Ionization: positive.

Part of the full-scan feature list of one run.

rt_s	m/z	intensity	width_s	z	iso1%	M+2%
694	515.282	3.0e1	8	-	-	-
694	243.202	2.3e1	6	-	-	-
694	633.140	1.9e1	4	-	-	-
694	1053.523	1.8e1	6	-	-	-
694	561.124	1.3e1	4	-	-	-
694	568.185	4.5e1	13	-	-	-
694	130.966	1.3e1	5	-	-	-
694	601.234	1.3e1	6	-	-	-
695	511.222	3.1e1	7	-	-	-
695	112.516	1.3e1	5	-	-	-
696	333.230	4.9e1	3	-	-	-
696	508.244	2.3e1	5	-	-	-
696	501.237	1.4e1	5	-	-	-
697	650.169	2.0e1	4	-	-	-
697	412.180	1.5e1	5	-	-	-
697	287.611	1.5e1	4	-	-	-
698	143.959	2.0e1	4	-	-	-
698	597.257	7.1e1	12	-	-	-
698	184.982	2.5e1	15	-	-	-
698	101.076	1.4e1	6	-	-	-
699	515.275	2.5e1	8	-	-	-
699	1052.513	1.3e1	3	-	-	-
699	338.266	3.3e1	4	-	-	-
699	243.204	2.0e1	6	-	-	-
700	128.958	1.8e1	3	-	-	-
700	130.012	1.8e1	5	-	-	-
700	112.520	1.4e1	8	-	-	-
701	568.194	2.6e1	5	-	-	-
701	533.311	2.4e1	5	-	-	-
701	140.994	1.6e1	7	-	-	-
702	546.328	3.1e1	5	-	-	-
702	335.133	1.8e1	4	-	-	-
702	553.244	1.5e1	5	-	-	-
702	353.137	1.4e1	2	-	-	-
702	332.322	1.4e1	4	-	-	-
703	569.190	3.6e1	5	1	39	-
703	338.258	2.7e1	3	-	-	-
703	598.272	2.2e1	4	-	-	-
704	522.250	6.8e1	8	-	-	-
704	520.295	3.3e1	3	-	-	-
705	904.449	1.8e1	4	-	-	-
706	128.954	2.3e1	12	-	-	-
706	141.957	3.1e1	11	-	-	-
706	111.523	2.8e1	11	-	-	-
706	130.968	1.8e1	7	-	-	-
706	689.367	1.5e1	4	-	-	-
707	619.242	3.5e1	5	-	-	-
707	112.523	1.7e1	8	-	-	-
707	101.076	1.4e1	6	-	-	-
707	158.002	2.5e1	12	-	-	-
707	472.171	1.9e1	4	-	-	-
708	139.989	3.8e1	12	-	-	-
708	113.014	1.5e1	4	-	-	-
709	143.962	2.9e1	9	-	-	-
709	651.159	1.4e1	5	-	-	-
709	597.260	6.1e1	5	1	35	-
709	158.962	5.0e1	8	-	-	-
709	113.968	3.7e1	29	-	-	-
709	338.261	2.9e1	4	-	-	-
709	111.521	2.5e1	5	-	-	-
709	353.146	1.4e1	3	-	-	-
710	580.254	1.5e1	4	-	-	-
710	366.345	1.4e1	5	-	-	-
710	455.192	2.6e1	3	-	-	-
710	507.236	2.3e1	4	-	-	-
711	497.307	2.4e1	5	-	-	-
711	128.952	2.3e1	10	-	-	-
711	335.129	1.4e1	4	-	-	-
712	184.983	2.7e1	3	-	-	-
712	415.200	3.1e1	5	-	-	-
712	143.964	2.4e1	3	-	-	-
714	130.968	1.8e1	5	-	-	-
715	904.437	2.6e1	4	-	-	-
715	140.995	2.0e1	9	-	-	-
715	113.970	3.3e1	3	-	-	-
716	113.018	1.9e1	9	-	-	-
716	101.073	1.3e1	5	-	-	-
717	184.981	3.8e1	11	-	-	-
717	910.415	1.6e1	6	-	-	-
717	158.964	4.6e1	5	-	-	-
717	455.181	4.1e1	6	-	-	-
718	110.021	2.8e1	52	-	-	-
718	677.325	2.1e1	5	-	-	-
718	143.961	2.4e1	13	-	-	-
719	313.234	2.4e1	3	-	-	-
719	145.951	1.5e1	10	-	-	-
719	241.875	1.4e1	3	-	-	-
719	261.215	3.2e1	15	-	-	-
720	141.959	4.3e1	3	-	-	-
720	158.005	2.4e1	5	-	-	-
720	445.283	2.0e1	6	-	-	-
720	128.950	1.6e1	6	-	-	-
720	366.293	1.5e1	7	-	-	-
720	455.188	3.8e1	8	-	-	-
720	401.261	3.4e1	10	-	-	-
720	703.326	2.1e1	7	-	-	-
720	380.312	1.9e1	8	-	-	-
721	139.990	4.1e1	15	-	-	-
721	839.417	1.9e1	7	-	-	-
721	491.110	1.4e1	3	-	-	-
